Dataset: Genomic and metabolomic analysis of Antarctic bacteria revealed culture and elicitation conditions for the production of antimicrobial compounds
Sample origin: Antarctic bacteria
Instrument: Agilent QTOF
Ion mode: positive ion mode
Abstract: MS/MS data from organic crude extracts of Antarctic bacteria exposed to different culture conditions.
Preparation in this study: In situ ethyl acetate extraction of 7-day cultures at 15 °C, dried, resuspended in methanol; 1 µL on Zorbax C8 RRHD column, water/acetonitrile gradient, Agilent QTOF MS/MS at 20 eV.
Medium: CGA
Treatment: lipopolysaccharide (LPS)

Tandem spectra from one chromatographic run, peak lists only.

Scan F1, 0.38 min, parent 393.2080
pic 79.0295 intensité 46
pic 91.0397 intensité 53
pic 96.0535 intensité 61
pic 133.0763 intensité 47
pic 134.0726 intensité 76
pic 136.0469 intensité 100
pic 148.0928 intensité 59
pic 173.0883 intensité 45
pic 190.0919 intensité 46
pic 202.0095 intensité 48

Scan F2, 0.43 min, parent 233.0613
pic 54.0450 intensité 40
pic 55.9324 intensité 73
pic 56.9417 intensité 46
pic 66.0443 intensité 93
pic 68.9388 intensité 59
pic 69.0304 intensité 75
pic 70.0258 intensité 100
pic 72.9351 intensité 95
pic 82.9850 intensité 54
pic 141.9067 intensité 61

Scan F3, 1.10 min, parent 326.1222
pic 51.0167 intensité 32
pic 55.0113 intensité 20
pic 57.0275 intensité 21
pic 65.0317 intensité 100
pic 67.0097 intensité 90
pic 77.0298 intensité 46
pic 78.0255 intensité 42
pic 80.0408 intensité 34
pic 92.0383 intensité 32
pic 117.0454 intensité 25

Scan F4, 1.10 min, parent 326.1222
pic 53.0302 intensité 32
pic 57.0266 intensité 50
pic 65.0317 intensité 100
pic 67.0096 intensité 90
pic 77.0293 intensité 56
pic 80.0376 intensité 55
pic 92.0371 intensité 88
pic 93.0202 intensité 35
pic 104.0376 intensité 46
pic 117.0424 intensité 45

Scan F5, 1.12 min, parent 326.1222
pic 53.0304 intensité 20
pic 65.0321 intensité 40
pic 67.0105 intensité 100
pic 68.0109 intensité 19
pic 77.0280 intensité 16
pic 78.0265 intensité 18
pic 104.0382 intensité 18
pic 117.0423 intensité 19
pic 156.0447 intensité 19
pic 176.0455 intensité 28

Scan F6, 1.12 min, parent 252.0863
pic 52.0123 intensité 39
pic 52.0249 intensité 34
pic 53.0344 intensité 36
pic 65.0308 intensité 49
pic 67.0111 intensité 100
pic 77.0286 intensité 34
pic 78.0256 intensité 55
pic 81.0128 intensité 23
pic 93.0562 intensité 24
pic 117.0438 intensité 21

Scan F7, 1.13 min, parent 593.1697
pic 69.0346 intensité 5
pic 81.0243 intensité 4
pic 84.0350 intensité 11
pic 116.0217 intensité 5
pic 120.0500 intensité 5
pic 130.0341 intensité 11
pic 137.0075 intensité 100
pic 138.0115 intensité 7
pic 159.0599 intensité 10
pic 171.0580 intensité 5

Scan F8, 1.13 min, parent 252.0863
pic 53.0314 intensité 45
pic 67.0108 intensité 100
pic 68.0059 intensité 26
pic 77.0296 intensité 60
pic 79.0313 intensité 26
pic 92.0361 intensité 39
pic 107.0401 intensité 34
pic 110.0456 intensité 32
pic 132.0558 intensité 34
pic 176.0492 intensité 24

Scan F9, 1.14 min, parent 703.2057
pic 98.0086 intensité 8
pic 102.0418 intensité 6
pic 137.0037 intensité 12
pic 181.0386 intensité 10
pic 199.0432 intensité 33
pic 233.0830 intensité 11
pic 234.0021 intensité 7
pic 255.0641 intensité 100
pic 256.0674 intensité 13
pic 296.9547 intensité 7

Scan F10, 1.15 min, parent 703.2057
pic 83.0399 intensité 4
pic 137.0081 intensité 23
pic 142.0296 intensité 4
pic 159.0541 intensité 4
pic 181.0356 intensité 8
pic 199.0447 intensité 17
pic 233.0907 intensité 6
pic 234.0108 intensité 6
pic 255.0670 intensité 100
pic 256.0677 intensité 18

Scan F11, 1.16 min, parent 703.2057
pic 137.0068 intensité 23
pic 142.0306 intensité 6
pic 181.0329 intensité 19
pic 186.0513 intensité 5
pic 199.0392 intensité 32
pic 200.0522 intensité 6
pic 233.9946 intensité 5
pic 255.0612 intensité 100
pic 256.0645 intensité 10
pic 296.9533 intensité 10

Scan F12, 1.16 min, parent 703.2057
pic 56.0402 intensité 16
pic 130.0305 intensité 12
pic 137.0056 intensité 15
pic 155.0184 intensité 7
pic 158.9803 intensité 7
pic 181.0319 intensité 12
pic 199.0363 intensité 42
pic 233.0789 intensité 7
pic 255.0548 intensité 100
pic 256.0547 intensité 8
